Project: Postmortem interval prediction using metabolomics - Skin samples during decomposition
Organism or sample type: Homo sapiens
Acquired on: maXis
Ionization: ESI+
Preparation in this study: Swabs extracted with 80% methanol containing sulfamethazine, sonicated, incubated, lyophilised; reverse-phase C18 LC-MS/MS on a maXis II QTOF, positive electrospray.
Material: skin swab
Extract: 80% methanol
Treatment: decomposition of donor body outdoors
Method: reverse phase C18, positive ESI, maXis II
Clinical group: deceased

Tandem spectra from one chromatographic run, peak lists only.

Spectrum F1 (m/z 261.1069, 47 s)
m/z (Th)	128.084	144.980	178.047	181.080	188.089	197.130	214.145	219.037	221.070	225.050	238.040	243.129	245.073	251.054	251.080	255.913
Relative	46	61	49	70	51	48	51	100	44	46	54	57	40	49	57	50

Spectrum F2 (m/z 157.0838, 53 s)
m/z (Th)	97.060	99.046	111.085	125.003	139.025	139.081	141.033	157.081
Relative	5	10	5	8	5	5	9	100

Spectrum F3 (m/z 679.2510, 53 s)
m/z (Th)	233.031	233.067	337.042	337.102	338.108	339.109	365.024	365.136	366.140	367.108	367.140
Relative	2	3	4	48	7	2	2	100	22	2	3

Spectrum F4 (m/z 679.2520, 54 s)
m/z (Th)	337.104	338.103	365.057	365.134	366.136	367.131
Relative	54	10	6	100	18	3

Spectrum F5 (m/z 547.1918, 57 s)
m/z (Th)	233.077	234.079	337.102	338.106	339.115	365.122	365.145
Relative	12	3	100	23	4	3	2

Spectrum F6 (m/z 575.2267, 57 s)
m/z (Th)	163.059	221.005	225.122	233.078	234.093	252.766	261.009	261.104	261.153	262.062	262.089	262.114	264.139	285.108	308.077	311.012	312.049	313.153	337.014	337.105	338.064	338.104	339.020	355.128	359.201	364.336	365.074	365.131	366.144	367.085	367.142	368.900	383.871	429.289	552.533	573.239
Relative	4	3	3	15	4	4	4	35	3	3	4	11	3	4	3	3	4	3	4	100	8	9	4	3	3	3	9	89	24	3	4	3	3	3	4	3

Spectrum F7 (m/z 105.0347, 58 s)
m/z (Th)	104.992	105.015	105.034
Relative	12	24	100

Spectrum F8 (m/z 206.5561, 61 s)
m/z (Th)	105.022	105.037	137.090	189.029	190.019	195.013	197.011
Relative	66	100	59	62	30	71	74

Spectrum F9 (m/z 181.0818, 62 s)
m/z (Th)	97.054	111.052	130.997	135.113	136.071	137.127	159.971	165.078
Relative	81	31	67	64	57	76	100	25

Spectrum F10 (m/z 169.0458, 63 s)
m/z (Th)	109.102	113.059	141.043	169.049
Relative	17	5	12	100

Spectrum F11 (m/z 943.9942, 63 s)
m/z (Th)	242.866	311.024	337.085	348.957	377.897	401.921	409.054	461.021	466.022	581.619	655.979	671.036	696.060	778.071	789.959	825.947	943.995
Relative	13	7	10	7	8	9	4	9	9	9	8	6	13	4	4	7	100

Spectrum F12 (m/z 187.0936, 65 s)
m/z (Th)	93.071	95.089	123.077	141.085	144.069	169.087	170.063	171.095
Relative	62	47	40	39	33	100	29	68

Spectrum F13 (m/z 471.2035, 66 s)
m/z (Th)	114.850	175.033	183.080	190.992	232.102	233.027	233.079	234.089	258.719	261.007	261.022	261.045	261.086	261.112	261.267	262.089	262.119	267.752	279.104	299.204	313.087	315.962	337.102	349.044	469.129	469.175
Relative	14	9	13	8	13	14	28	17	3	11	13	13	36	100	4	10	8	7	9	6	7	10	90	9	10	5

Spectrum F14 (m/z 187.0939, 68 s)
m/z (Th)	85.062	100.080	126.062	126.085	127.161	141.047	141.068	141.095	144.068	153.090	158.066	158.171	159.962	168.155	169.088	187.091
Relative	7	9	7	6	2	7	7	11	7	3	8	7	8	13	25	100

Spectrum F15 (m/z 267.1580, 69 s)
m/z (Th)	139.074	228.041	242.980	245.052	248.246	249.140
Relative	100	52	42	55	59	90

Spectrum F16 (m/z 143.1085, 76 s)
m/z (Th)	97.096	107.084	125.100	126.093	132.983	134.984	137.009	143.105
Relative	11	17	53	10	8	4	16	100

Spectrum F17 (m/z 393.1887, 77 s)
m/z (Th)	97.109	149.021	167.037	179.003	185.088	193.034	223.104	227.103	233.078	233.113	234.068	236.090	249.097	261.103	303.179	347.189	377.311	391.056	391.278
Relative	6	5	21	8	4	7	5	2	100	8	17	7	6	10	5	4	4	4	5

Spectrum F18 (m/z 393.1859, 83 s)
m/z (Th)	147.101	149.029	183.101	184.082	197.035	231.084	232.982	233.078	233.202	234.083	234.180	235.088	236.024	251.136	303.078	307.135	309.150	336.173	337.089	347.189	359.252	362.992	372.029	378.132	389.222	391.015
Relative	11	13	22	7	7	14	7	100	7	43	3	5	5	9	6	6	6	7	11	6	5	10	5	3	7	9

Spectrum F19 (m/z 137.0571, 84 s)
m/z (Th)	125.034	134.011	137.054
Relative	27	14	100

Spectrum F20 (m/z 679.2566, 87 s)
m/z (Th)	337.102	338.108	339.091	365.031	365.132	366.039	366.133	367.111	367.138
Relative	47	12	4	3	100	3	20	3	2

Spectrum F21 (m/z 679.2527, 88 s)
m/z (Th)	337.103	338.107	339.105	364.991	365.070	365.135	366.139
Relative	44	10	3	4	11	100	16

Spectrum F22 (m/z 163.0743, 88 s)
m/z (Th)	105.035	163.071
Relative	25	100

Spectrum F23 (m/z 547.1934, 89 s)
m/z (Th)	91.123	149.055	233.064	233.084	337.015	337.106	337.967	338.012	338.103	339.105	339.122	365.129	399.065
Relative	2	3	5	11	4	100	2	3	19	4	4	2	3

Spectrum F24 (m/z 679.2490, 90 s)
m/z (Th)	337.048	337.104	338.103	365.032	365.136	366.140
Relative	7	49	12	3	100	22

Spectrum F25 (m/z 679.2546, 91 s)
m/z (Th)	243.105	317.139	337.049	337.103	338.103	339.084	365.134	366.144	367.144
Relative	2	2	8	60	12	2	100	18	4

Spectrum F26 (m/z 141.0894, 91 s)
m/z (Th)	95.083	97.055	99.923	113.091	141.087
Relative	16	32	17	11	100

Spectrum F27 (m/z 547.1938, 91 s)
m/z (Th)	233.028	233.078	234.082	265.052	270.091	336.996	337.103	337.237	337.374	338.035	338.113	339.104	365.135	374.057	526.995
Relative	2	19	3	2	3	3	100	3	2	2	25	4	4	2	2

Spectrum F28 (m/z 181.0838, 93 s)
m/z (Th)	95.041	113.965	117.955	141.958	157.086	159.977	165.051	165.092	181.083
Relative	3	3	4	3	3	3	3	4	100

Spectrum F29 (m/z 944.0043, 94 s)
m/z (Th)	177.012	328.973	335.063	335.191	338.084	405.045	524.932	526.910	535.265	564.184	564.938	603.005	618.978	672.134	867.196
Relative	100	48	40	82	82	72	30	37	45	63	82	52	31	42	45

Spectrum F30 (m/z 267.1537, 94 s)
m/z (Th)	159.071	191.155	207.046	242.993	251.202	265.258
Relative	86	20	66	100	39	100

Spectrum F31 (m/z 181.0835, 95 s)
m/z (Th)	109.094	121.100	123.074	141.965	157.979	159.950	159.971	160.931	181.083
Relative	4	3	3	6	3	3	7	2	100

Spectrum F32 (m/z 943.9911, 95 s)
m/z (Th)	181.092	281.076	336.949	337.112	427.118	444.266	453.947	530.060	565.197	621.723	633.069	670.094	737.245	769.180	878.067	902.007	928.692	940.538	943.989
Relative	4	6	3	6	3	6	8	5	5	2	5	5	3	4	3	6	1	3	100

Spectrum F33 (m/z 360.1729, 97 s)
m/z (Th)	105.031	123.047	137.098	145.050	160.991	163.072	164.062	164.080	165.089	183.096	199.066	201.039	315.052	325.099	343.123	343.223
Relative	11	7	8	9	7	100	8	11	9	10	10	8	5	9	9	8

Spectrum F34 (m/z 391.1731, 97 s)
m/z (Th)	123.046	149.020	176.049	223.069	233.078	234.085	235.082	291.081	318.214	348.201	353.109	354.179	356.178	361.232	364.070	368.163
Relative	10	7	12	11	100	30	7	11	11	7	6	10	6	11	6	8

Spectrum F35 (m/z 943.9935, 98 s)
m/z (Th)	239.079	347.912	401.095	414.048	433.955	472.957	506.165	509.921	546.952	581.935	628.307	633.092	636.975	659.202	663.288	703.082	731.324	780.193	901.964	944.003
Relative	8	7	10	11	6	3	6	5	4	10	7	4	9	8	7	9	6	7	11	100

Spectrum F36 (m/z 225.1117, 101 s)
m/z (Th)	100.087	109.100	116.003	137.035	149.030	167.102	180.053	207.094	207.128	213.973	225.112
Relative	22	19	13	15	16	22	12	20	11	9	100

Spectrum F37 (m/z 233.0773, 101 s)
m/z (Th)	105.035	179.075	179.109	192.167	206.135	215.094	215.124	233.074
Relative	1	2	2	1	2	2	1	100

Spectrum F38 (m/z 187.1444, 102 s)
m/z (Th)	98.969	123.073	127.076	133.060	151.080	163.012	169.087	187.145
Relative	3	4	13	13	16	12	17	100

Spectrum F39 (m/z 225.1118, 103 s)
m/z (Th)	97.102	104.971	105.034	108.035	160.074	185.168	207.067	207.139	209.163	225.108
Relative	9	10	15	8	12	12	9	8	14	100

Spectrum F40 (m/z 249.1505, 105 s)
m/z (Th)	93.050	95.050	213.109	229.027	233.075
Relative	77	75	100	84	85
